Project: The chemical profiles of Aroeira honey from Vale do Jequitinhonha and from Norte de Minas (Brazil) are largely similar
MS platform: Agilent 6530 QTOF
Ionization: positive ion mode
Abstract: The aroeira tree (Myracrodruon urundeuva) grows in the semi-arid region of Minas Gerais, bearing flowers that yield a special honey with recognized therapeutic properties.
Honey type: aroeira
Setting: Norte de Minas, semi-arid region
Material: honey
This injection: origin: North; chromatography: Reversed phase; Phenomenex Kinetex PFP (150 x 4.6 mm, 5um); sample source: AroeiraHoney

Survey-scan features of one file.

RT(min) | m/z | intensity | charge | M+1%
9.58 | 382.153 | 9.2e2 | - | -
9.58 | 152.981 | 9.2e2 | - | -
9.59 | 123.081 | 2.0e3 | - | -
9.59 | 162.057 | 1.1e3 | - | -
9.59 | 273.125 | 9.7e2 | - | -
9.59 | 389.178 | 9.6e2 | - | -
9.59 | 234.148 | 9.5e2 | - | -
9.60 | 371.168 | 1.0e3 | - | -
9.60 | 172.039 | 1.0e3 | - | -
9.61 | 284.113 | 1.9e3 | - | -
9.61 | 116.050 | 1.0e3 | - | -
9.61 | 158.156 | 1.0e3 | - | -
9.61 | 118.066 | 9.7e2 | - | -
9.61 | 259.112 | 8.5e2 | - | -
9.62 | 195.092 | 1.4e3 | - | -
9.62 | 186.150 | 1.3e3 | - | -
9.62 | 214.181 | 1.2e3 | - | -
9.62 | 309.206 | 1.0e3 | - | -
9.62 | 233.136 | 1.0e3 | - | -
9.63 | 394.140 | 1.5e3 | - | -
9.63 | 173.107 | 1.5e3 | - | -
9.63 | 128.051 | 1.2e3 | - | -
9.63 | 279.158 | 1.1e3 | - | -
9.63 | 216.126 | 8.8e2 | - | -
9.63 | 319.173 | 2.5e3 | - | -
9.63 | 303.141 | 1.8e3 | - | -
9.63 | 255.271 | 9.3e2 | - | -
9.63 | 216.982 | 9.3e2 | - | -
9.64 | 260.092 | 1.8e3 | - | -
9.64 | 209.079 | 1.3e3 | - | -
9.64 | 361.132 | 1.2e3 | - | -
9.64 | 217.106 | 1.0e3 | - | -
9.64 | 388.129 | 8.8e2 | - | -
9.65 | 345.151 | 1.6e3 | - | -
9.65 | 305.157 | 1.3e3 | - | -
9.65 | 105.070 | 1.1e3 | - | -
9.66 | 367.070 | 1.5e3 | 1 | 27
9.66 | 121.097 | 1.3e3 | - | -
9.67 | 267.114 | 1.8e3 | - | -
9.67 | 335.100 | 1.2e3 | - | -
9.68 | 149.058 | 1.9e3 | - | -
9.68 | 101.963 | 9.4e2 | - | -
9.69 | 334.223 | 3.2e3 | 1 | 29
9.69 | 244.942 | 2.0e3 | - | -
9.69 | 215.128 | 2.0e3 | - | -
9.69 | 166.087 | 1.2e3 | - | -
9.69 | 265.022 | 1.1e3 | - | -
9.69 | 259.112 | 9.6e2 | - | -
9.69 | 158.096 | 1.0e3 | - | -
9.69 | 243.941 | 8.8e2 | - | -
9.69 | 199.119 | 8.5e2 | - | -
9.70 | 389.178 | 9.7e2 | - | -
9.70 | 287.112 | 9.1e2 | - | -
9.72 | 261.131 | 1.9e3 | - | -
9.72 | 289.127 | 1.3e3 | - | -
9.72 | 365.107 | 1.0e3 | - | -
9.72 | 350.253 | 8.7e2 | - | -
9.72 | 166.959 | 8.6e2 | - | -
9.74 | 116.976 | 2.1e3 | - | -
9.74 | 133.927 | 2.0e3 | - | -
9.74 | 209.115 | 1.9e3 | - | -
9.74 | 310.130 | 1.5e3 | - | -
9.74 | 135.046 | 1.5e3 | - | -
9.74 | 115.055 | 1.1e3 | - | -
9.74 | 122.129 | 9.5e2 | - | -
9.74 | 135.081 | 8.8e2 | - | -
9.74 | 303.142 | 2.0e3 | - | -
9.74 | 399.126 | 1.3e3 | - | -
9.75 | 284.112 | 2.2e3 | - | -
9.75 | 305.161 | 1.3e3 | - | -
9.75 | 140.959 | 9.1e2 | - | -
9.76 | 345.152 | 1.7e3 | - | -
9.76 | 271.089 | 1.2e3 | - | -
9.76 | 130.065 | 1.2e3 | - | -
9.76 | 363.200 | 9.2e2 | - | -
9.76 | 128.144 | 8.8e2 | - | -
9.77 | 109.074 | 1.1e3 | - | -
9.77 | 335.102 | 1.1e3 | - | -
9.77 | 348.122 | 1.0e3 | - | -
9.77 | 223.064 | 9.0e2 | - | -
9.78 | 513.158 | 2.4e3 | - | -
9.78 | 289.161 | 2.4e3 | - | -
9.78 | 382.147 | 1.3e3 | - | -
9.78 | 161.093 | 8.7e2 | - | -
9.79 | 331.129 | 2.0e3 | - | -
9.79 | 123.117 | 1.0e3 | - | -
9.79 | 253.106 | 1.9e3 | - | -
9.79 | 171.055 | 1.1e3 | - | -
9.80 | 109.065 | 1.3e3 | - | -
9.81 | 415.257 | 2.2e3 | - | -
9.81 | 432.279 | 2.0e3 | - | -
9.81 | 150.113 | 1.4e3 | - | -
9.81 | 293.102 | 1.0e3 | - | -
9.81 | 309.157 | 9.7e2 | - | -
9.81 | 167.070 | 8.8e2 | - | -
9.82 | 367.079 | 2.6e3 | 1 | 18
9.82 | 195.092 | 2.0e3 | - | -
9.82 | 311.114 | 1.6e3 | - | -
9.82 | 229.100 | 1.1e3 | - | -
9.82 | 279.164 | 8.9e2 | - | -
9.83 | 303.140 | 1.6e3 | - | -
9.83 | 207.035 | 1.2e3 | - | -
9.83 | 128.108 | 1.0e3 | - | -
9.83 | 305.154 | 9.3e2 | - | -
9.83 | 104.050 | 8.9e2 | - | -
9.83 | 307.149 | 8.7e2 | - | -
9.84 | 213.103 | 1.1e3 | - | -
9.84 | 349.183 | 1.0e3 | - | -
9.84 | 127.041 | 9.8e2 | - | -
9.85 | 324.134 | 2.2e3 | - | -
9.85 | 333.153 | 1.8e3 | - | -
9.85 | 122.055 | 1.0e3 | - | -
9.85 | 261.126 | 1.9e3 | - | -
9.85 | 393.204 | 8.7e2 | - | -
9.86 | 225.105 | 1.1e3 | - | -
9.86 | 243.944 | 1.0e3 | - | -
9.86 | 446.796 | 1.0e3 | - | -
9.87 | 227.119 | 1.6e3 | - | -
9.87 | 110.071 | 1.3e3 | - | -
9.87 | 167.034 | 1.1e3 | - | -
9.87 | 158.098 | 9.2e2 | - | -
9.88 | 130.066 | 2.5e3 | - | -
9.88 | 128.071 | 1.9e3 | - | -
9.88 | 303.143 | 1.6e3 | - | -
9.88 | 273.181 | 1.1e3 | - | -
9.88 | 241.132 | 9.9e2 | - | -
9.88 | 271.204 | 9.3e2 | - | -
9.89 | 451.218 | 2.0e3 | - | -
9.89 | 161.062 | 1.6e3 | - | -
9.89 | 124.039 | 1.2e3 | - | -
9.90 | 361.115 | 1.0e3 | - | -
9.90 | 133.065 | 9.0e2 | - | -
9.90 | 513.158 | 1.9e3 | - | -
9.90 | 333.148 | 1.7e3 | - | -
9.90 | 279.159 | 1.2e3 | - | -
9.90 | 111.090 | 1.1e3 | - | -
9.90 | 307.112 | 1.0e3 | - | -
9.91 | 127.074 | 1.4e3 | - | -
9.91 | 122.968 | 9.4e2 | - | -
9.91 | 133.103 | 9.1e2 | - | -
9.92 | 149.096 | 2.4e3 | - | -
9.92 | 329.172 | 2.1e3 | - | -
9.92 | 149.057 | 1.9e3 | - | -
9.92 | 207.032 | 1.0e3 | - | -
9.92 | 388.137 | 9.5e2 | - | -
9.92 | 327.202 | 8.9e2 | - | -
9.93 | 209.117 | 2.7e3 | - | -
9.93 | 297.241 | 2.1e3 | - | -
9.93 | 116.931 | 1.5e3 | - | -
9.93 | 167.107 | 1.0e3 | - | -
9.93 | 125.059 | 9.7e2 | - | -
9.94 | 209.119 | 3.1e3 | - | -
9.94 | 131.086 | 2.3e3 | - | -
9.94 | 183.103 | 1.5e3 | - | -
9.94 | 251.091 | 1.2e3 | - | -
9.94 | 355.196 | 9.9e2 | - | -
9.94 | 243.941 | 9.7e2 | - | -
9.94 | 163.114 | 9.2e2 | - | -
9.94 | 153.093 | 8.7e2 | - | -
9.95 | 142.123 | 2.1e3 | - | -
9.95 | 109.065 | 1.4e3 | - | -
9.95 | 175.059 | 1.1e3 | - | -
9.95 | 145.102 | 9.8e2 | - | -
9.96 | 337.089 | 3.0e3 | - | -
9.96 | 183.100 | 1.5e3 | - | -
9.96 | 121.101 | 1.2e3 | - | -
9.96 | 365.101 | 1.1e3 | - | -
9.96 | 116.070 | 1.0e3 | - | -
9.96 | 163.118 | 9.4e2 | - | -
9.96 | 125.096 | 1.3e3 | - | -
9.96 | 465.194 | 1.2e3 | - | -
9.96 | 223.062 | 1.0e3 | - | -
9.96 | 204.888 | 1.0e3 | - | -
9.96 | 119.084 | 9.4e2 | - | -
9.96 | 138.100 | 9.1e2 | - | -
9.96 | 111.092 | 8.7e2 | - | -
9.96 | 363.111 | 8.6e2 | - | -
9.97 | 360.107 | 2.4e3 | - | -
9.97 | 301.187 | 1.5e3 | - | -
9.97 | 348.101 | 1.5e3 | - | -
9.97 | 308.112 | 1.1e3 | - | -
9.98 | 923.014 | 3.1e3 | - | -
9.98 | 391.285 | 1.2e3 | - | -
9.98 | 170.118 | 9.8e2 | - | -
9.98 | 308.147 | 9.7e2 | - | -
9.98 | 158.098 | 9.2e2 | - | -
9.98 | 140.986 | 8.7e2 | - | -
9.98 | 164.931 | 8.6e2 | - | -
9.99 | 296.147 | 1.9e3 | - | -
9.99 | 313.177 | 8.8e2 | - | -
10.00 | 159.067 | 2.1e3 | - | -
10.00 | 158.154 | 1.3e3 | - | -
10.00 | 305.157 | 1.1e3 | - | -
10.00 | 442.806 | 9.7e2 | - | -
10.00 | 350.103 | 9.4e2 | - | -
10.00 | 160.076 | 8.7e2 | - | -
10.01 | 307.145 | 3.3e3 | - | -
10.01 | 194.116 | 1.8e3 | - | -
10.01 | 335.100 | 1.7e3 | - | -
10.01 | 391.157 | 1.6e3 | - | -
